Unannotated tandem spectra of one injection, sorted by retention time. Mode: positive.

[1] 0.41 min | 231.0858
# M/Z	Intensity
86.0961	19
116.0639	5
116.9637	5
117.9765	4
120.0892	4
130.9991	4
144.0004	11
158.0123	4
162.9766	3
171.0755	6
172.0957	5
173.1311	6
183.0239	4
185.9765	4
187.1167	6
205.0061	7
207.0367	3
214.1096	4
231.0851	100

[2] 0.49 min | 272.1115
# M/Z	Intensity
87.8998	13
116.9611	8
132.1024	9
156.0789	6
159.0211	9
162.9902	9
165.1546	8
166.0822	8
176.9914	6
183.9694	5
186.1269	7
198.1270	14
200.0860	5
204.0036	7
206.8975	6
213.0070	8
213.9688	7
219.9854	6
229.1429	6
231.0857	6
232.9781	7
239.1067	15
240.9446	6
249.9977	6
250.7871	10
250.9925	11
252.0893	7
255.3064	13
257.0868	10
270.1586	10
272.1150	100

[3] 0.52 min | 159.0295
# M/Z	Intensity
79.0527	14
85.0206	9
95.9730	12
97.9677	7
106.9918	10
113.0686	10
116.9871	16
118.9662	6
124.9988	9
126.9452	7
131.9746	8
134.9900	8
136.9931	9
141.9595	21
150.0173	9
159.0300	100

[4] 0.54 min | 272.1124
# M/Z	Intensity
109.1002	3
112.0769	5
127.9428	5
131.0634	8
137.0475	12
159.0271	7
161.0277	4
166.0534	8
196.0173	8
200.0321	10
211.0513	8
211.0955	5
211.9909	8
229.0094	5
231.0824	4
231.9991	4
232.0278	5
232.9689	7
253.0832	4
256.1272	6
261.1625	5
266.0131	7
270.0493	3
270.1548	7
272.1147	100

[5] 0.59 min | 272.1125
# M/Z	Intensity
81.0710	8
103.0396	7
116.0668	3
154.0500	8
164.9989	7
170.9669	4
171.0529	4
187.9870	6
202.0108	5
207.0107	5
224.9721	5
225.0650	5
231.0857	7
232.0935	5
249.9742	7
250.0382	7
255.9376	6
257.0255	10
258.0156	4
259.1540	7
272.1139	100

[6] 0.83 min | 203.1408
# M/Z	Intensity
84.9594	15
86.0958	9
98.9777	13
131.9710	8
132.1028	100
132.1356	6
133.9499	11
136.0722	14
150.9657	12
153.0075	11
155.9800	18
157.1219	11
158.0169	10
158.1380	15
167.1062	12
173.9840	28
176.0185	11
178.9780	12
181.0041	21
183.9835	11
185.1254	10
186.0835	10
192.9960	13
193.0429	12
193.1180	14
194.9980	13
203.1437	57

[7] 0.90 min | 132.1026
# M/Z	Intensity
86.0965	100
103.0556	10
115.9645	8
132.1035	87

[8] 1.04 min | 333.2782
# M/Z	Intensity
86.1046	10
104.0492	8
112.0277	9
120.0863	7
130.0495	6
149.0155	8
158.1050	7
161.1003	6
166.0881	20
175.0757	6
177.1653	15
189.0030	7
189.0618	8
189.0820	8
192.9984	6
204.0381	7
207.1360	7
217.0847	6
222.9013	10
228.0715	6
229.1107	6
241.9025	7
247.0719	7
252.0650	7
253.1642	6
285.8995	8
291.0009	7
294.9851	7
311.1352	6
314.1711	12
314.3119	7
323.6539	9
331.1683	8
331.2098	13
331.2660	100
333.2805	72

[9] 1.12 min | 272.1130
# M/Z	Intensity
90.9072	4
97.0635	7
103.9202	5
126.0674	8
136.8975	8
138.0479	8
159.9849	5
166.0831	4
171.1551	6
179.0578	6
180.1396	11
192.9048	5
200.0980	7
201.0091	8
227.0986	6
235.0731	8
235.9656	5
239.0998	5
270.2230	3
272.1128	100

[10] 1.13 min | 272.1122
# M/Z	Intensity
116.0725	7
120.0406	5
157.1341	5
167.9857	4
173.1970	3
187.1727	4
210.9352	8
211.9389	4
212.1037	6
220.1383	8
225.1300	7
228.0587	4
228.9465	7
235.2053	5
238.1177	5
245.0322	8
253.1481	7
263.1259	6
272.1130	100

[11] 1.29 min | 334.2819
# M/Z	Intensity
87.1023	68
99.0440	53
104.0609	52
107.0844	47
115.0327	50
120.0801	37
123.1185	62
132.9561	52
147.1135	42
153.0042	33
157.1360	57
161.1355	48
169.0984	42
172.1474	57
185.1168	37
199.0794	60
205.1061	60
208.0441	37
214.0395	45
215.1423	33
231.0458	35
240.0596	48
245.2283	50
257.0895	42
258.0737	35
263.9069	33
264.7063	48
287.1690	58
296.0521	35
300.1522	37
312.1983	42
324.1121	63
324.9245	37
329.2024	62
331.2156	100
332.2634	68

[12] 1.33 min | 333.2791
# M/Z	Intensity
84.0799	14
90.0818	8
123.1155	21
125.1249	11
130.0474	12
138.0532	13
147.0652	13
151.1462	11
155.0543	10
157.1336	12
162.8969	13
165.0570	8
173.0140	8
200.1306	10
203.1819	11
204.0836	8
211.0439	9
215.0293	12
215.1343	9
228.0527	18
235.0874	10
241.0548	10
244.1485	12
246.0743	9
247.0562	13
255.0168	12
272.1245	15
285.1103	8
295.1626	8
301.0562	9
314.1293	10
315.0634	11
317.1198	9
331.2237	13
331.2581	77
333.2763	100

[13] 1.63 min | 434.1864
# M/Z	Intensity
84.0822	3
96.0441	3
119.0901	3
125.0924	3
169.1005	8
200.1295	4
201.0733	4
221.1176	4
222.0792	3
251.9306	3
272.0847	3
272.1166	3
273.1196	3
280.1709	3
285.2805	4
305.1273	5
306.1468	3
312.0889	3
319.1995	3
331.3783	5
335.1793	3
337.2090	3
353.1982	3
369.2441	4
381.2027	3
388.1215	3
389.1744	3
392.1998	3
393.1804	4
416.1700	4
416.1955	5
417.2022	5
424.1487	4
432.1542	4
432.2204	7
434.1884	100

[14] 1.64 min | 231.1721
# M/Z	Intensity
86.0956	100
87.1010	7
121.0201	5
129.1020	5
130.0904	9
133.0476	5
158.0949	5
160.9977	4
170.0144	5
172.0057	9
179.0562	5
184.0433	4
187.0287	4
187.1470	4
194.0494	6
200.1256	5
212.0980	4
213.1622	5
215.1322	6
231.1737	77

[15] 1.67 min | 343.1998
# M/Z	Intensity
76.0383	15
82.0625	15
87.0557	21
116.0757	24
117.0747	14
131.0804	18
137.0359	18
143.0288	15
147.0687	16
156.0859	26
166.0697	17
175.0715	22
185.1655	37
204.9714	14
213.1614	24
227.0980	16
229.1196	19
230.1165	16
244.1312	49
248.1660	25
267.0073	15
275.1266	24
291.0565	17
311.1407	19
316.1047	16
319.1473	18
326.1793	36
327.1339	16
329.1827	18
331.2202	30
332.6868	17
335.8712	18
337.0520	16
341.1504	33
341.6832	16
343.2036	100

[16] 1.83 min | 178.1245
# M/Z	Intensity
84.0808	16
100.9911	18
103.0358	7
104.0535	29
110.9787	8
114.0867	8
118.9440	9
119.0493	40
122.1079	8
129.1028	16
131.0009	7
141.0119	10
150.0971	15
159.0388	4
159.0685	10
164.9912	6
165.1081	8
178.1254	100

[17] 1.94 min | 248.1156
# M/Z	Intensity
84.0804	20
116.0693	18
116.9868	11
120.0806	12
129.0716	8
129.1006	21
130.0652	11
130.0887	20
136.0773	11
143.1197	14
148.0566	21
148.0972	9
149.0630	8
159.0902	14
164.1208	9
168.0825	8
169.1038	12
186.9909	12
189.1000	12
194.0591	8
199.0823	7
201.0753	9
203.0978	8
209.0885	11
214.0701	9
215.0838	20
217.0988	9
218.1063	8
226.1515	9
229.0204	8
230.0794	9
232.0946	22
233.1787	8
235.1853	16
248.1148	100

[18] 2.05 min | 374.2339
# M/Z	Intensity
84.0438	19
86.0953	89
110.0716	19
121.0911	18
130.0527	13
132.0983	17
136.0758	35
140.0873	15
141.1678	18
147.0578	20
147.0779	100
148.0558	15
155.0892	12
170.0828	13
199.1820	84
215.1170	16
219.0817	21
227.1762	88
228.1798	29
244.1314	15
261.1582	18
272.1100	13
272.1706	19
279.7966	16
288.1396	13
292.1674	19
298.1184	12
313.1277	13
326.1935	13
335.1755	18
342.2134	14
350.1839	13
363.7035	14
372.1317	13
372.7134	23
374.2301	28

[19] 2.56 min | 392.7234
# M/Z	Intensity
84.0446	17
86.0946	39
116.0723	48
120.0797	23
129.0987	23
136.0731	38
143.0344	13
157.0768	34
160.0916	13
182.0868	17
185.1665	21
191.0940	14
208.1016	14
209.1412	21
213.1198	19
215.1388	21
226.1173	17
226.1558	100
229.1227	14
229.1561	23
231.1140	25
233.1009	19
260.0546	20
261.0919	49
266.3098	13
270.1617	19
275.1506	14
279.1366	32
282.1584	18
335.1902	17
352.1981	21
357.9627	17
374.2053	19
386.8854	17
390.8278	18
391.2007	15

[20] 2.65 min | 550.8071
# M/Z	Intensity
86.0963	19
87.0365	14
115.9652	15
123.0566	11
141.0658	13
143.1176	20
159.0935	19
171.1155	17
173.0913	17
176.0548	12
183.1136	16
187.0755	17
192.0969	13
194.0965	13
203.0841	12
213.1201	19
214.0874	13
217.1221	19
221.1197	13
225.1261	14
242.1511	13
280.1034	14
362.2139	26
383.7097	12
388.1660	24
404.2603	12
422.2057	12
470.7397	15
475.9111	20
483.7391	14
501.2771	17
541.7939	15
548.2787	38
549.2234	13
549.2687	21
550.8033	100

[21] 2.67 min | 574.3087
# M/Z	Intensity
86.0956	9
87.0579	6
104.0543	6
130.0844	7
138.0569	7
148.1144	6
169.1380	8
173.0948	11
185.0985	11
187.1097	8
192.1082	8
217.1364	21
218.1431	11
245.1346	15
253.1118	9
280.1293	6
299.1397	9
301.1274	7
302.1543	21
306.1283	8
340.2234	7
368.1348	7
387.2473	9
389.1825	7
392.1088	7
444.7820	7
480.2510	7
491.7531	10
509.2945	8
513.2721	7
515.7281	7
520.1205	6
571.3023	15
572.2788	12
572.3480	8
574.3129	100

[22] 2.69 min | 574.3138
# M/Z	Intensity
104.0519	15
143.1169	14
155.0873	6
167.0841	7
169.1311	13
173.0946	12
183.1491	8
185.0932	16
197.1567	7
199.1111	7
204.0792	6
213.1257	7
215.1391	7
216.0951	10
217.1387	53
218.1465	6
229.1553	12
245.1356	16
251.1050	8
302.1554	9
331.1653	11
339.2056	7
342.1427	7
417.2389	7
426.1274	7
431.6861	6
440.4593	7
462.2119	8
514.1761	8
523.2426	7
536.2615	7
537.1572	6
571.3196	11
572.2778	10
572.3394	9
574.3115	100

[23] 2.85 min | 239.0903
# M/Z	Intensity
94.0391	12
107.0856	9
123.0880	11
132.1011	9
133.0386	13
133.1014	10
145.1021	6
157.0864	6
160.0957	9
163.1086	8
185.1330	7
186.0926	11
197.1171	9
197.1500	7
204.0386	11
205.1114	7
212.7971	13
216.1417	11
218.0786	7
220.8989	11
221.1347	11
221.1534	13
229.1287	7
230.1938	13
233.0712	14
235.7880	5
239.0886	100

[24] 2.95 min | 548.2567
# M/Z	Intensity
86.0962	4
120.0824	7
136.0810	4
157.0786	5
158.0620	5
159.0943	7
166.0931	5
185.0744	7
213.1252	5
215.1413	8
229.1044	5
233.1279	4
257.1366	4
302.1288	4
302.1555	10
320.1623	6
331.2095	4
354.1819	4
360.1341	3
362.7186	4
371.1326	4
374.1723	4
376.1075	3
382.1316	6
385.2133	4
393.2170	4
417.2160	6
482.2608	4
512.2484	4
526.5190	5
533.3035	4
545.3057	5
545.3392	4
546.2704	9
546.7296	4
548.2545	100

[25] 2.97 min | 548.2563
# M/Z	Intensity
104.0515	6
129.1001	6
130.0638	7
137.0791	5
157.0762	9
158.0592	4
159.0940	4
175.0924	9
175.1198	4
198.1252	5
215.1414	10
239.0936	4
279.1004	4
284.1327	6
300.1386	13
302.1179	5
302.1518	33
320.1617	9
327.1750	5
353.1512	4
381.2295	5
385.1453	4
417.1430	6
417.2149	6
421.1250	4
431.1685	5
526.9995	6
530.2651	4
536.2814	4
539.9165	4
545.3136	6
545.7507	6
545.8085	4
546.0542	4
546.2919	6
548.2561	100

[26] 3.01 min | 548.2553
# M/Z	Intensity
120.0852	13
139.0957	7
143.0795	9
143.1178	13
175.0942	10
185.0914	9
187.0794	7
201.1142	15
203.1283	7
215.1402	7
216.1461	12
229.1021	12
242.1025	8
261.0900	7
265.1137	9
272.1381	9
273.1525	7
282.1196	9
289.1541	8
300.1350	15
302.1531	28
303.1453	8
313.1906	7
320.1733	9
370.1660	10
381.1848	11
383.2338	7
399.2060	11
417.2153	27
422.2047	7
431.1711	7
437.1903	8
441.6794	8
526.5108	10
545.3235	13
548.2552	100

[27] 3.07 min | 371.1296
# M/Z	Intensity
96.0880	6
120.0748	6
121.0600	7
124.0767	6
143.0461	6
148.0749	30
153.0722	7
155.1221	6
166.0879	100
167.0908	16
182.0832	5
186.0224	7
187.1045	6
217.1275	6
220.0590	6
223.1066	6
228.0340	10
259.1317	6
265.1714	6
273.1624	6
275.1599	6
277.1888	6
291.1259	7
291.1742	76
292.1682	8
310.6669	7
315.1213	6
321.7056	6
340.2169	6
344.6905	6
353.2039	8
354.2068	7
358.8381	6
365.2459	7
369.1896	13
369.2315	12

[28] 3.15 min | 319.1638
# M/Z	Intensity
120.0862	23
136.0870	32
139.0925	23
172.0775	21
182.0786	18
196.1005	29
199.0806	19
200.1164	18
213.1026	26
214.8045	17
222.1269	18
224.0959	32
226.0748	32
228.1292	21
231.1117	30
233.7891	35
236.0999	23
241.1025	18
241.1465	17
242.1442	21
246.1412	34
247.1228	18
256.1241	22
257.1648	35
263.1691	26
265.1814	22
283.1127	37
284.0781	17
296.0885	27
301.1158	37
301.1587	100
302.1423	40
303.1764	31
304.1717	28
317.1194	19
317.2039	26

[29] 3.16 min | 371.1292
# M/Z	Intensity
110.0724	8
116.0338	8
120.0803	22
122.0588	7
126.0923	10
133.1024	12
148.0775	25
150.0903	12
166.0864	100
167.0849	22
168.1026	46
173.1327	9
204.0341	8
228.0338	12
233.0871	7
273.1808	7
275.1792	16
276.0540	7
276.1904	8
277.1643	8
282.1355	7
286.1536	7
291.1688	41
293.0981	7
293.1853	41
305.0592	7
305.1760	9
315.1818	7
327.1698	7
331.0757	7
340.1227	8
355.1877	7
359.9401	7
368.1873	7
369.1410	7
369.1759	7

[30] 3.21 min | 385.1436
# M/Z	Intensity
86.0960	6
120.0807	6
124.0790	5
180.1029	100
181.1068	7
191.1187	6
219.1150	6
303.1729	87
304.1787	21

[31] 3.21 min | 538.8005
# M/Z	Intensity
86.0972	30
120.0871	7
136.0764	12
153.0952	5
171.1243	8
175.1239	7
185.1669	21
186.1689	7
187.1447	13
197.1308	6
213.1286	42
213.1635	16
233.1330	11
235.1055	23
256.1835	6
257.1482	5
260.2025	6
286.2221	5
310.2218	6
321.1330	6
324.1955	7
357.1451	6
357.2401	5
359.2066	6
402.2169	7
405.2182	6
415.1081	5
432.7246	100
433.2257	22
433.7223	22
525.6133	7
536.2491	7
536.7916	7
536.9704	7
537.2960	9
538.7985	13

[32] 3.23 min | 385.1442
# M/Z	Intensity
120.0816	8
124.0750	7
180.1032	69
303.1732	100
304.1774	18

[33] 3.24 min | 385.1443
# M/Z	Intensity
86.0976	4
116.0702	7
120.0817	5
121.0894	4
124.0754	11
138.0934	5
180.1040	83
181.1086	6
303.1718	100
304.1755	20
305.1771	5

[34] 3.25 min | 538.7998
# M/Z	Intensity
86.0933	33
116.0713	12
126.0544	10
130.0611	15
175.1192	22
180.1047	15
213.1265	70
213.1623	57
217.0914	13
227.1451	16
233.1336	28
235.0951	16
261.1247	26
303.1732	14
332.1709	13
333.6850	11
349.1698	16
363.1543	12
399.7548	13
401.1926	13
419.2385	19
421.2002	10
429.9413	10
432.7246	100
433.1802	18
433.2262	97
455.1706	17
482.2538	20
498.5104	19
505.2519	12
507.4940	14
520.7401	11
536.2163	11
536.3330	10
537.1751	16
537.2704	40

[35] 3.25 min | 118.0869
# M/Z	Intensity
117.0719	10
118.0613	11
118.0888	100

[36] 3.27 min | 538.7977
# M/Z	Intensity
86.0957	7
120.0798	15
134.0998	7
157.1336	9
158.0802	10
176.0850	6
180.1021	9
185.1652	18
187.1437	12
193.0887	6
195.0834	7
213.0955	7
213.1243	18
215.1255	7
232.1205	7
233.1316	11
245.1005	7
245.1847	12
275.1959	6
320.1632	7
331.1584	6
357.0712	8
373.6567	7
415.2389	7
417.1075	6
432.7271	100
433.2240	15
433.7445	8
447.7107	7
486.8218	7
491.2711	7
507.4932	9
533.2936	7
536.3052	10
537.2539	10
538.7948	9

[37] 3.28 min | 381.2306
# M/Z	Intensity
115.0413	4
120.0848	13
124.0738	11
129.1117	4
133.0338	4
133.0701	5
138.0860	7
143.0855	5
147.1172	6
147.9560	4
175.1128	4
180.1050	100
187.1507	5
200.1510	4
201.0930	6
202.1164	5
211.1522	7
230.0486	4
235.1117	7
247.1529	6
248.1516	6
265.1570	6
265.9328	4
275.2002	4
281.1964	4
289.0526	5
299.2016	6
303.1706	20
328.2059	6
335.1421	5
354.8719	5
363.1422	6
371.7213	4
379.2993	4
381.2295	19

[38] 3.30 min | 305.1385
# M/Z	Intensity
86.0959	2
87.1001	4
119.0878	4
120.0780	2
121.0662	2
121.0884	5
124.0745	4
133.0403	2
135.0817	3
138.0906	4
153.1279	2
159.1185	3
162.0953	4
172.0759	2
173.0772	2
174.1104	3
180.1033	43
181.1044	7
191.1069	4
197.1400	2
199.1523	3
201.1269	2
202.1008	2
204.0617	2
212.1195	2
232.1199	2
241.1984	2
253.1952	4
261.1507	2
269.0139	2
271.1083	3
271.1866	2
271.2134	2
288.1946	4
303.1733	4
305.1381	100

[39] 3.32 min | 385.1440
# M/Z	Intensity
116.0728	4
120.0829	6
124.0756	20
180.1037	100
181.1066	11
303.1705	77
304.1763	13

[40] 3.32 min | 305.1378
# M/Z	Intensity
79.0527	2
116.0692	2
124.0789	8
155.0160	2
170.0636	2
172.0975	2
180.1034	43
181.1077	7
182.1058	3
183.1227	2
191.1017	3
199.1006	3
209.1194	3
211.1355	3
222.1413	3
237.8051	2
242.2005	3
249.1543	2
255.7905	3
286.1626	2
287.1342	2
288.1344	2
294.1884	2
303.0504	2
303.1016	2
303.1741	9
305.1398	100

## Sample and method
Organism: Mus musculus
Mass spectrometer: maXis
Preparation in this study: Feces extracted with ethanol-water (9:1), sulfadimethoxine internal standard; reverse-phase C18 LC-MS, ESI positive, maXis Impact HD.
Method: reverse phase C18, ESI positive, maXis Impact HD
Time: 6 months
Treatment: high-fat diet
Health: NASH, obese, no b or t cells
Extract: ethanol-water (9:1)
Antibiotics: none
Material: feces
Strain: C57Bl/6
Project: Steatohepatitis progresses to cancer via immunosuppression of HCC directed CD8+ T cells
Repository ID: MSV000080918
